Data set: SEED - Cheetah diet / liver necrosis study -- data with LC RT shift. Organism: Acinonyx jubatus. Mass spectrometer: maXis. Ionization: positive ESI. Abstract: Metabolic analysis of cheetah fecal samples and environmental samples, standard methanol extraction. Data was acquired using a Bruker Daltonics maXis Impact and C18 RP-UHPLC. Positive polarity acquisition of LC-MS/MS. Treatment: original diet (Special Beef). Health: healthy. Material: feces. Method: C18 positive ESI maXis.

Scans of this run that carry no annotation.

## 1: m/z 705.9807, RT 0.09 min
602.0201 : 32, 603.0303 : 5, 644.0095 : 100,
645.0140 : 14, 705.9835 : 50

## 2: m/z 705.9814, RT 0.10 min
84.9612 : 6, 582.0132 : 9, 602.0254 : 29,
644.0110 : 100, 645.0201 : 8, 685.9828 : 9,
705.9821 : 54

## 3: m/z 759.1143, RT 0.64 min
121.0643 : 35, 122.0686 : 4, 138.0918 : 13,
139.0937 : 2, 477.9915 : 1, 540.0082 : 2,
622.0290 : 100, 623.0322 : 16, 624.0333 : 3

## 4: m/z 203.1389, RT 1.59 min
84.9594 : 100, 97.9700 : 5, 100.9324 : 13,
102.9692 : 9, 113.9634 : 6, 118.9425 : 20,
136.9531 : 6

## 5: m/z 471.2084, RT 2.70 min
86.0589 : 5, 122.0614 : 5, 132.0660 : 12,
161.0736 : 4, 195.0762 : 66, 196.0792 : 11,
223.0721 : 100, 224.0751 : 11, 225.0815 : 5,
232.1368 : 4, 294.1469 : 9, 322.1413 : 11,
349.0836 : 4, 391.1943 : 7

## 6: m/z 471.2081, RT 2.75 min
132.0661 : 15, 133.0696 : 3, 156.0764 : 2,
171.0724 : 3, 195.0769 : 61, 196.0780 : 7,
213.0873 : 3, 223.0707 : 100, 224.0748 : 15,
232.1416 : 4, 237.1200 : 3, 241.0842 : 2,
294.1440 : 12, 322.1355 : 5

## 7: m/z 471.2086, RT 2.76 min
132.0662 : 13, 138.0536 : 2, 166.0520 : 2,
179.0823 : 2, 195.0769 : 60, 196.0780 : 6,
197.0825 : 2, 213.0904 : 2, 223.0713 : 100,
224.0734 : 11, 232.1461 : 3, 294.1436 : 6,
295.1468 : 2, 322.1402 : 4

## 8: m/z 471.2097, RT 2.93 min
122.0598 : 3, 132.0652 : 13, 160.0435 : 4,
161.0701 : 4, 166.0499 : 3, 195.0769 : 70,
196.0809 : 6, 223.0713 : 100, 224.0732 : 14,
232.1470 : 4, 260.1407 : 3, 294.1457 : 10,
295.1447 : 3, 322.1416 : 8

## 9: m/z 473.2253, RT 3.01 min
116.0709 : 11, 122.0604 : 3, 156.0769 : 2,
161.0706 : 3, 166.0514 : 3, 195.0769 : 61,
196.0790 : 7, 213.0872 : 4, 223.0718 : 100,
224.0746 : 13, 232.1447 : 4, 242.0794 : 3,
294.1454 : 12, 322.1402 : 8

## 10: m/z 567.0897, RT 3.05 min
122.0266 : 12, 160.0429 : 100, 161.0451 : 11,
162.0551 : 12, 190.0505 : 8, 217.0618 : 8,
293.0583 : 15, 294.0442 : 15, 311.0702 : 24,
321.0548 : 6, 332.0633 : 8, 349.0867 : 45,
350.0903 : 8, 470.1064 : 12

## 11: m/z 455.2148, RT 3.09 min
116.0704 : 13, 122.0608 : 3, 161.0720 : 2,
166.0495 : 3, 167.0825 : 2, 179.0820 : 3,
195.0770 : 78, 196.0798 : 8, 213.0885 : 3,
223.0719 : 100, 224.0752 : 15, 232.1454 : 3,
294.1456 : 10, 322.1399 : 6

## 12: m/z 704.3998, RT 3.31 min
345.1924 : 29, 373.1893 : 86, 374.1916 : 17,
444.2617 : 82, 445.2632 : 20, 472.2561 : 100,
473.2596 : 28, 474.2615 : 6, 490.2660 : 15,
491.2709 : 5, 543.3304 : 5, 571.3246 : 35,
572.3289 : 13, 589.3328 : 11

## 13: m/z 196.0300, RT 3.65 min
107.0485 : 27, 126.0013 : 5, 135.0452 : 25,
153.0112 : 92, 155.0068 : 7, 181.0071 : 100,
182.0096 : 5, 196.0292 : 7

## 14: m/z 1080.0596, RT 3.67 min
70.0654 : 9, 159.0905 : 12, 168.0646 : 5,
173.0904 : 6, 187.1080 : 100, 188.0916 : 6,
188.1106 : 9, 189.0864 : 4, 204.0933 : 7,
210.0734 : 4, 286.1752 : 5, 650.2396 : 5,
1018.0206 : 5, 1080.0597 : 9

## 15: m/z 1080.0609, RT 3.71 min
70.0672 : 5, 126.0540 : 7, 159.0890 : 8,
168.0675 : 7, 187.1091 : 100, 188.1120 : 19,
189.0855 : 7, 204.0853 : 9, 247.1091 : 5,
274.0881 : 8, 286.1738 : 6, 292.1000 : 7,
366.1391 : 6, 1080.0608 : 19

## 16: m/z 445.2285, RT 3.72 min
70.0648 : 6, 110.0723 : 7, 120.0793 : 7,
156.0760 : 5, 184.0905 : 58, 185.0974 : 34,
188.1067 : 9, 201.1161 : 12, 202.1239 : 10,
216.1388 : 100, 217.1412 : 15, 220.1311 : 8,
342.1651 : 5, 401.2365 : 20

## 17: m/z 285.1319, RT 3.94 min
118.0404 : 5, 140.1058 : 4, 141.0703 : 4,
168.0551 : 4, 169.0622 : 5, 196.0526 : 5,
197.0595 : 13, 214.0635 : 7, 225.0558 : 16,
229.0869 : 19, 242.0585 : 42, 243.0635 : 4,
270.0521 : 100, 271.0550 : 16

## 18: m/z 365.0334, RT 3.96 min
97.0644 : 3, 114.0375 : 4, 122.0598 : 3,
126.0202 : 5, 164.1059 : 3, 193.1607 : 5,
221.1538 : 3, 225.0534 : 5, 229.0829 : 5,
242.0624 : 5, 270.0538 : 36, 271.0566 : 6,
285.0762 : 100, 286.0798 : 13

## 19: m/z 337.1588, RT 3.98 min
116.0680 : 3, 120.0824 : 5, 145.1019 : 3,
176.1044 : 4, 188.1056 : 9, 199.0776 : 4,
201.1151 : 9, 202.1231 : 100, 203.1260 : 14,
216.1393 : 30, 217.1494 : 4, 227.0726 : 3,
255.0660 : 44, 256.0689 : 8

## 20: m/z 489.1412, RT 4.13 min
70.0655 : 3, 85.0296 : 3, 116.0702 : 2,
126.0222 : 7, 144.1028 : 3, 171.1179 : 4,
179.1436 : 3, 207.1379 : 3, 270.0530 : 4,
271.0584 : 3, 285.0760 : 100, 286.0797 : 13,
287.0803 : 4, 368.2432 : 8

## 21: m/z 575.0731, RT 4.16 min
86.0974 : 11, 173.0908 : 11, 177.0540 : 22,
201.1239 : 19, 217.1360 : 14, 244.1299 : 17,
271.0605 : 100, 272.0668 : 13, 331.2262 : 12,
342.1847 : 12, 485.1522 : 36, 486.1544 : 12,
503.1617 : 78, 504.1665 : 16

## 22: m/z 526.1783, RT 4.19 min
120.0817 : 5, 214.9542 : 4, 369.1737 : 9,
387.1881 : 19, 405.1969 : 8, 406.1998 : 5,
467.1456 : 5, 485.1512 : 50, 486.1531 : 15,
503.1640 : 100, 504.1635 : 30, 505.1642 : 8,
512.2726 : 6, 521.1727 : 5

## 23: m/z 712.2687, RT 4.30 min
129.1047 : 1, 409.2408 : 2, 520.2159 : 1,
532.2056 : 1, 534.2491 : 4, 550.2162 : 48,
551.2198 : 17, 552.2131 : 5, 553.2246 : 1,
554.2244 : 1, 568.2263 : 7, 569.2285 : 2,
570.2230 : 1, 712.2686 : 100

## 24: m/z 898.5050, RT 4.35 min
120.0812 : 9, 213.1242 : 100, 214.1273 : 17,
226.1204 : 24, 330.1821 : 20, 348.1934 : 15,
433.2799 : 10, 438.2350 : 44, 439.2382 : 12,
461.2748 : 8, 658.3885 : 9, 686.3873 : 32,
687.3906 : 17, 898.5045 : 61

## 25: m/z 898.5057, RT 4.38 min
198.1270 : 9, 213.1241 : 100, 214.1275 : 14,
226.1171 : 18, 330.1798 : 19, 348.1934 : 20,
421.2078 : 9, 433.2798 : 9, 438.2360 : 36,
439.2262 : 13, 462.2731 : 25, 686.3887 : 27,
687.3892 : 13, 898.5092 : 50

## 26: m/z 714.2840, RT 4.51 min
411.2500 : 1, 534.2236 : 1, 536.2668 : 2,
552.2309 : 7, 553.2361 : 2, 554.2382 : 1,
573.3044 : 1, 698.3195 : 3, 699.3168 : 1,
714.2840 : 100

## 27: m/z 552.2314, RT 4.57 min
148.0045 : 9, 213.1624 : 3, 429.2630 : 2,
482.2359 : 2, 500.2433 : 7, 516.2178 : 2,
518.2340 : 8, 519.2321 : 2, 534.2245 : 11,
535.2230 : 5, 536.2385 : 18, 537.2358 : 4,
550.2091 : 2, 552.2311 : 100

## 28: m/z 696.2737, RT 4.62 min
148.0046 : 1, 423.0835 : 1, 497.0778 : 1,
500.2434 : 1, 516.2104 : 2, 518.2530 : 2,
519.2631 : 1, 534.2216 : 21, 535.2228 : 6,
536.2208 : 2, 576.2294 : 1, 680.3077 : 1,
696.2736 : 100

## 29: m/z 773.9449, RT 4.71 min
126.0219 : 4, 208.0643 : 3, 227.1438 : 3,
319.2431 : 6, 337.2535 : 26, 338.2567 : 7,
462.2684 : 100, 463.2716 : 30, 464.2696 : 9,
480.2789 : 26, 481.2822 : 8, 498.2890 : 13,
499.2928 : 4, 516.2990 : 4

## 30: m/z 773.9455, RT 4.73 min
126.0219 : 4, 208.0640 : 3, 227.1439 : 4,
319.2430 : 6, 337.2539 : 25, 338.2567 : 7,
462.2685 : 100, 463.2719 : 30, 464.2697 : 9,
480.2787 : 25, 481.2819 : 8, 498.2892 : 12,
499.2925 : 4, 516.2987 : 3

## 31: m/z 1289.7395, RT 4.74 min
337.2535 : 9, 462.2686 : 100, 463.2723 : 30,
464.2705 : 8, 480.2793 : 69, 481.2826 : 21,
482.2811 : 6, 498.2897 : 61, 499.2932 : 19,
516.2996 : 30, 517.3035 : 9, 1031.5920 : 47,
1032.5953 : 28, 1033.5945 : 13

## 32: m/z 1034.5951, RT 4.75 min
337.2536 : 14, 338.2568 : 4, 462.2685 : 100,
463.2719 : 30, 464.2698 : 8, 480.2790 : 45,
481.2820 : 14, 482.2803 : 4, 498.2892 : 30,
499.2921 : 10, 516.2994 : 11, 517.3023 : 4,
1031.5924 : 8, 1032.5952 : 6

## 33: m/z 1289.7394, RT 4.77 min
337.2536 : 9, 462.2686 : 100, 463.2722 : 28,
464.2689 : 8, 480.2793 : 68, 481.2820 : 21,
482.2814 : 6, 498.2893 : 63, 499.2926 : 19,
516.2996 : 32, 517.3026 : 9, 1031.5925 : 48,
1032.5950 : 30, 1033.5941 : 14

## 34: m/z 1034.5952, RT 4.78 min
337.2536 : 14, 338.2569 : 4, 462.2685 : 100,
463.2717 : 30, 464.2696 : 9, 480.2788 : 45,
481.2819 : 14, 482.2804 : 4, 498.2890 : 29,
499.2922 : 10, 516.2994 : 10, 517.3026 : 3,
1031.5919 : 7, 1032.5947 : 5

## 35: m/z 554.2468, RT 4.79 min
500.2162 : 2, 501.2223 : 1, 518.2280 : 3,
519.2338 : 1, 536.2371 : 12, 537.2378 : 4,
538.2377 : 1, 554.2469 : 100

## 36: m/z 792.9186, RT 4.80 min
126.0221 : 5, 319.2439 : 7, 337.2535 : 31,
338.2572 : 8, 462.2679 : 100, 463.2707 : 30,
464.2690 : 9, 480.2781 : 18, 498.2871 : 5,
500.2155 : 34, 501.2182 : 11, 518.2267 : 12,
538.2822 : 11, 554.2467 : 15

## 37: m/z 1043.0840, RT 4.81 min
337.2532 : 13, 462.2683 : 100, 463.2725 : 30,
464.2698 : 9, 480.2785 : 53, 481.2806 : 15,
498.2901 : 42, 499.2914 : 11, 516.2998 : 20,
520.2709 : 14, 538.2820 : 79, 539.2857 : 25,
1031.5936 : 18, 1032.5975 : 10

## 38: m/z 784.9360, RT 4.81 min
337.2540 : 27, 395.2563 : 11, 413.2679 : 14,
462.2685 : 100, 463.2720 : 32, 464.2714 : 10,
480.2788 : 23, 484.2491 : 15, 498.2895 : 12,
502.2614 : 21, 520.2721 : 28, 521.2753 : 9,
538.2810 : 70, 539.2842 : 23

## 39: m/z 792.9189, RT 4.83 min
319.2431 : 9, 337.2534 : 31, 338.2553 : 7,
462.2686 : 100, 463.2715 : 33, 464.2704 : 10,
480.2781 : 20, 498.2871 : 7, 500.2152 : 38,
501.2191 : 12, 518.2261 : 11, 538.2807 : 14,
554.2465 : 13, 560.2635 : 6

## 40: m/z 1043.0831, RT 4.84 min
337.2534 : 11, 462.2680 : 100, 463.2716 : 32,
464.2693 : 9, 480.2794 : 49, 481.2812 : 18,
498.2889 : 41, 499.2926 : 15, 516.2995 : 19,
520.2722 : 15, 538.2827 : 87, 539.2852 : 24,
1031.5925 : 18, 1032.5961 : 11

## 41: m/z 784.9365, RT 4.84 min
148.0043 : 11, 337.2529 : 28, 395.2558 : 11,
413.2670 : 17, 462.2683 : 100, 463.2707 : 35,
464.2687 : 11, 480.2792 : 31, 484.2485 : 13,
498.2893 : 12, 502.2601 : 25, 520.2709 : 36,
538.2819 : 76, 539.2849 : 26

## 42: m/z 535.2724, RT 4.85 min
126.0221 : 14, 148.0040 : 97, 319.2426 : 16,
337.2538 : 43, 338.2556 : 14, 395.2555 : 30,
413.2686 : 38, 462.2677 : 100, 463.2715 : 31,
484.2495 : 48, 500.2137 : 24, 502.2593 : 32,
518.2258 : 16, 520.2712 : 16

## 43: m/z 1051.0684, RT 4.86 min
337.2528 : 13, 462.2682 : 95, 463.2715 : 24,
464.2688 : 8, 480.2787 : 43, 481.2825 : 12,
498.2900 : 32, 499.2935 : 9, 502.2637 : 10,
516.2993 : 15, 520.2713 : 23, 538.2817 : 100,
539.2848 : 28, 1031.5917 : 10

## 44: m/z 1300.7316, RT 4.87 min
462.2676 : 98, 463.2736 : 32, 480.2788 : 68,
481.2813 : 17, 498.2881 : 69, 499.2943 : 20,
516.2984 : 29, 538.2802 : 100, 539.2861 : 29,
540.2789 : 16, 1031.5933 : 45, 1032.5955 : 23,
1053.5729 : 35, 1054.5787 : 26

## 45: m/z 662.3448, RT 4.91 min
126.0218 : 10, 208.0634 : 7, 213.1649 : 3,
227.1800 : 3, 241.1963 : 4, 319.2426 : 4,
337.2527 : 19, 338.2586 : 5, 355.2625 : 3,
462.2673 : 100, 463.2710 : 28, 464.2688 : 8,
480.2784 : 21, 481.2825 : 6

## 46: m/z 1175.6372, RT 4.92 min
462.2681 : 100, 463.2703 : 36, 464.2741 : 17,
480.2769 : 58, 481.2793 : 10, 482.2871 : 7,
498.2886 : 58, 499.2907 : 21, 500.2913 : 7,
516.3104 : 6, 554.2414 : 10, 660.3418 : 6,
698.2866 : 6, 1013.5893 : 5

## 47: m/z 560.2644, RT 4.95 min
148.0035 : 44, 149.0058 : 5, 290.2091 : 14,
375.2148 : 11, 398.1984 : 12, 430.2213 : 7,
500.2309 : 13, 506.2303 : 8, 524.2441 : 6,
554.2503 : 9, 555.2465 : 5, 557.2480 : 11,
558.2384 : 13, 560.2628 : 100

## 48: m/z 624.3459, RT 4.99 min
331.9517 : 1, 393.2809 : 1, 393.9717 : 3,
411.2916 : 1, 413.9772 : 2, 415.9725 : 2,
429.2999 : 2, 455.9871 : 3, 475.9948 : 3,
477.9898 : 4, 540.0076 : 13, 541.0101 : 2,
558.0155 : 4, 622.0290 : 100

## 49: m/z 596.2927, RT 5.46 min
299.1425 : 1, 397.3057 : 1, 516.2043 : 1,
517.2174 : 2, 534.2193 : 4, 542.2613 : 1,
558.2613 : 1, 560.2686 : 2, 576.2689 : 3,
577.2695 : 2, 578.2815 : 8, 579.2797 : 1,
594.2767 : 48, 596.2930 : 100

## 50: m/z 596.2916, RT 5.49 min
267.1721 : 1, 379.3006 : 2, 397.3103 : 9,
398.3119 : 3, 415.3192 : 2, 433.3282 : 2,
560.2706 : 1, 561.2777 : 1, 576.2659 : 4,
578.2806 : 9, 579.2889 : 3, 580.2787 : 1,
594.2784 : 32, 596.2926 : 100

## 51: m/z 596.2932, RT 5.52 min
165.0932 : 4, 279.0388 : 4, 379.2974 : 5,
397.3134 : 7, 398.3152 : 5, 415.3223 : 6,
499.2401 : 5, 518.2015 : 4, 527.2130 : 4,
576.2616 : 5, 578.2828 : 11, 579.2954 : 11,
594.2788 : 64, 596.2933 : 100

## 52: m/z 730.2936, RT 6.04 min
518.2227 : 4, 519.3456 : 4, 536.2361 : 100,
537.2372 : 26, 538.2341 : 12, 554.2458 : 77,
555.2469 : 20, 556.2460 : 5, 631.3238 : 4,
691.3440 : 4, 730.2933 : 39

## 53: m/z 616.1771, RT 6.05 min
107.0823 : 4, 291.9313 : 4, 299.1390 : 6,
313.1560 : 4, 393.9639 : 5, 415.9723 : 4,
475.9923 : 5, 477.9897 : 11, 540.0092 : 10,
557.1638 : 36, 558.0149 : 7, 558.1700 : 17,
614.1750 : 9, 616.1777 : 100

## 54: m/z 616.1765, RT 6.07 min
299.1022 : 7, 299.1381 : 25, 300.1424 : 5,
393.9688 : 7, 455.9922 : 6, 477.9884 : 6,
498.1578 : 5, 540.0065 : 23, 555.1688 : 5,
557.1632 : 42, 558.0191 : 10, 558.1680 : 24,
614.1791 : 10, 616.1761 : 100

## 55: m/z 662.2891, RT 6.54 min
190.0863 : 5, 205.0986 : 7, 255.1130 : 12,
313.1549 : 100, 314.1587 : 28, 315.1368 : 13,
329.1472 : 6, 341.1486 : 10, 427.1869 : 6,
455.1813 : 14, 456.1856 : 6, 457.1963 : 13,
458.1992 : 5, 662.2896 : 17

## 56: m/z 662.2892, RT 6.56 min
190.0859 : 6, 255.1122 : 14, 283.1092 : 6,
300.1461 : 7, 313.1546 : 100, 314.1600 : 21,
315.1339 : 9, 315.1642 : 5, 329.1501 : 5,
341.1499 : 9, 455.1842 : 15, 456.1866 : 6,
457.1945 : 12, 662.2886 : 16

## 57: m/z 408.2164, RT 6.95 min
408.2166 : 100

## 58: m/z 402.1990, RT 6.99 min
85.0286 : 6, 265.1863 : 10, 283.2061 : 5,
283.2637 : 72, 284.2641 : 12, 400.3401 : 14,
402.1995 : 100

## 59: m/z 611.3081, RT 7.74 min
611.3075 : 100

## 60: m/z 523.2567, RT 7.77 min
522.6020 : 8, 523.2545 : 100

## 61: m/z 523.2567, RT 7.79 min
163.0746 : 5, 523.2534 : 100

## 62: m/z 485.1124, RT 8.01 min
283.0523 : 5, 485.1129 : 100

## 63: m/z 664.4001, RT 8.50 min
122.0595 : 38, 137.0069 : 10, 160.0427 : 11,
171.0097 : 7, 200.0361 : 22, 217.0633 : 66,
218.0712 : 15, 232.0645 : 15, 249.0902 : 55,
275.0660 : 26, 311.2975 : 10, 349.0869 : 100,
350.0885 : 23, 388.3212 : 22

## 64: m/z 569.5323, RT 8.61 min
113.0791 : 5, 117.0714 : 4, 123.0398 : 3,
184.8899 : 3, 295.2866 : 2, 317.2543 : 12,
331.3023 : 5, 551.5240 : 12, 552.5199 : 5,
553.5116 : 3, 554.4949 : 3, 566.6235 : 2,
569.5347 : 100

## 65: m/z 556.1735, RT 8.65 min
207.0324 : 12, 223.0641 : 91, 224.0665 : 9,
225.0435 : 39, 266.9986 : 16, 281.0500 : 28,
285.0096 : 39, 286.0131 : 15, 299.0612 : 60,
300.0607 : 16, 355.0688 : 100, 356.0708 : 29,
357.0706 : 25, 371.1119 : 11

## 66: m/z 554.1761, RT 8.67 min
223.0643 : 35, 224.0667 : 11, 225.0432 : 17,
266.9996 : 10, 281.0507 : 11, 285.0078 : 30,
299.0596 : 21, 355.0719 : 27, 356.0627 : 7,
357.0681 : 9, 371.0967 : 9, 550.6301 : 44,
551.6320 : 100, 552.6317 : 24

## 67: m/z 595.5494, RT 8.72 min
111.0619 : 3, 117.0369 : 4, 123.0406 : 4,
131.0895 : 7, 184.8876 : 5, 310.3097 : 10,
313.2877 : 3, 326.2604 : 4, 343.2635 : 4,
577.5408 : 31, 578.5373 : 13, 579.5145 : 3,
579.5464 : 5, 595.5482 : 100

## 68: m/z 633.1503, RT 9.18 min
223.0640 : 4, 224.0631 : 1, 281.0526 : 1,
285.0099 : 2, 287.0052 : 2, 299.0653 : 2,
301.0590 : 2, 355.0699 : 4, 356.0707 : 3,
357.0663 : 6, 358.0657 : 2, 361.0305 : 1,
373.1021 : 2, 633.1499 : 100

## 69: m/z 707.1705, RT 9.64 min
184.8876 : 3, 197.0796 : 3, 223.0595 : 3,
281.0520 : 3, 355.0716 : 4, 356.0696 : 3,
357.0724 : 4, 361.0207 : 2, 431.0874 : 2,
704.6889 : 2, 707.1676 : 100

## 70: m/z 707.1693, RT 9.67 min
223.0616 : 2, 225.0581 : 1, 285.0075 : 1,
286.0109 : 1, 299.0648 : 1, 300.0623 : 1,
301.0646 : 1, 355.0724 : 2, 356.0714 : 3,
357.0669 : 4, 358.0662 : 1, 360.0351 : 1,
373.1020 : 1, 707.1689 : 100

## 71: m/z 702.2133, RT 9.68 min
223.0632 : 32, 225.0438 : 20, 281.0527 : 17,
285.0112 : 30, 299.0611 : 36, 300.0608 : 12,
341.0180 : 20, 355.0697 : 100, 356.0699 : 34,
357.0667 : 18, 359.0277 : 42, 360.0309 : 12,
371.1017 : 23, 429.0869 : 22

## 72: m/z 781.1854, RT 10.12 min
223.0640 : 5, 266.9969 : 3, 285.0101 : 4,
299.0614 : 4, 301.0607 : 2, 355.0698 : 8,
356.0712 : 5, 357.0697 : 9, 359.0298 : 3,
360.0327 : 3, 371.1048 : 3, 373.0958 : 2,
431.0829 : 2, 781.1862 : 100

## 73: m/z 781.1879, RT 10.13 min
223.0628 : 4, 285.0092 : 3, 299.0627 : 5,
300.0616 : 3, 301.0616 : 3, 355.0691 : 7,
356.0721 : 8, 357.0692 : 9, 359.0294 : 3,
360.0282 : 3, 361.0318 : 3, 371.1013 : 3,
373.1008 : 3, 781.1876 : 100

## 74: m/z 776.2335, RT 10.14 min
223.0629 : 30, 281.0514 : 14, 285.0103 : 23,
297.0823 : 11, 299.0623 : 39, 300.0616 : 12,
341.0184 : 22, 355.0706 : 100, 356.0711 : 35,
357.0666 : 16, 359.0283 : 32, 360.0269 : 10,
371.1017 : 30, 429.0889 : 25

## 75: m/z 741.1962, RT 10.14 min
147.0658 : 17, 149.0450 : 30, 167.0549 : 27,
221.0838 : 20, 225.0428 : 20, 239.0944 : 27,
281.0525 : 53, 299.0606 : 100, 300.0622 : 32,
341.0185 : 24, 344.9781 : 19, 355.0695 : 23,
359.0297 : 51, 415.0382 : 24

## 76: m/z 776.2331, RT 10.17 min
73.0480 : 14, 223.0643 : 30, 281.0517 : 21,
285.0091 : 36, 299.0620 : 38, 341.0190 : 26,
355.0715 : 100, 356.0701 : 53, 357.0627 : 19,
359.0286 : 41, 371.0996 : 52, 373.0865 : 17,
429.0863 : 26, 430.0985 : 18

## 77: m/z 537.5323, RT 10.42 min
123.0406 : 6, 223.0972 : 5, 281.2943 : 17,
282.2795 : 100, 283.2843 : 19, 293.2060 : 5,
299.3055 : 29, 318.7889 : 12, 336.8065 : 8,
354.8275 : 7, 363.7933 : 6, 381.7965 : 11,
408.7844 : 13, 426.7919 : 5

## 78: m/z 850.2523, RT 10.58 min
223.0635 : 19, 281.0516 : 14, 285.0103 : 17,
299.0626 : 32, 341.0172 : 14, 355.0699 : 100,
356.0718 : 40, 357.0688 : 18, 359.0283 : 32,
360.0282 : 9, 371.1010 : 35, 372.1026 : 12,
429.0889 : 26, 430.0891 : 10

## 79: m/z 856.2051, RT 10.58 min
223.0627 : 6, 281.0534 : 6, 285.0098 : 8,
299.0596 : 9, 301.0586 : 8, 355.0699 : 23,
356.0699 : 22, 357.0681 : 26, 358.0698 : 8,
359.0270 : 8, 360.0286 : 7, 361.0251 : 10,
373.0976 : 13, 856.2089 : 100

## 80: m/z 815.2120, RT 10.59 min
149.0441 : 20, 221.0836 : 25, 225.0422 : 27,
239.0957 : 34, 267.0011 : 16, 281.0491 : 39,
285.0093 : 26, 299.0614 : 54, 355.0692 : 100,
356.0713 : 46, 357.0692 : 28, 359.0273 : 18,
415.0340 : 18, 429.0881 : 13

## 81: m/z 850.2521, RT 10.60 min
223.0626 : 20, 266.9999 : 12, 281.0524 : 17,
285.0110 : 18, 299.0608 : 24, 341.0192 : 13,
355.0698 : 100, 356.0704 : 37, 357.0689 : 17,
359.0294 : 38, 371.1006 : 34, 372.1004 : 13,
429.0875 : 22, 430.0887 : 13

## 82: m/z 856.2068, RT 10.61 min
181.0841 : 11, 223.0644 : 19, 299.0628 : 26,
300.0569 : 11, 301.0596 : 18, 355.0726 : 31,
356.0701 : 37, 357.0693 : 39, 358.0733 : 11,
360.0295 : 12, 361.0340 : 12, 371.1006 : 17,
432.0862 : 12, 856.2059 : 100

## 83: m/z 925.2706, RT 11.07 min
223.0636 : 20, 297.0825 : 14, 299.0620 : 21,
341.0199 : 20, 355.0699 : 100, 356.0709 : 37,
357.0685 : 24, 359.0309 : 32, 371.1007 : 45,
372.1026 : 14, 429.0877 : 41, 430.0883 : 15,
445.1212 : 15, 922.0059 : 25

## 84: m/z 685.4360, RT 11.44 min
685.4355 : 100

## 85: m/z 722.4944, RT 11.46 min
439.2037 : 1, 495.2665 : 10, 496.2704 : 3,
551.3285 : 11, 552.3328 : 4, 553.3353 : 1,
607.3917 : 9, 608.3962 : 4, 663.4532 : 6,
664.4548 : 4, 685.4355 : 100, 686.4406 : 32,
687.4427 : 2, 703.4434 : 1

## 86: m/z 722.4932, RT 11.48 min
439.2039 : 2, 495.2657 : 11, 496.2700 : 3,
551.3303 : 10, 552.3322 : 4, 607.3904 : 8,
608.3940 : 4, 663.4503 : 8, 664.4511 : 3,
685.4360 : 100, 686.4388 : 31, 687.4407 : 2

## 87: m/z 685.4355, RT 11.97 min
90.9774 : 4, 107.9652 : 4, 123.0403 : 11,
177.0884 : 4, 193.0841 : 4, 233.0751 : 5,
251.1238 : 6, 291.1558 : 4, 329.1676 : 6,
337.1595 : 4, 683.4403 : 5, 685.4359 : 100
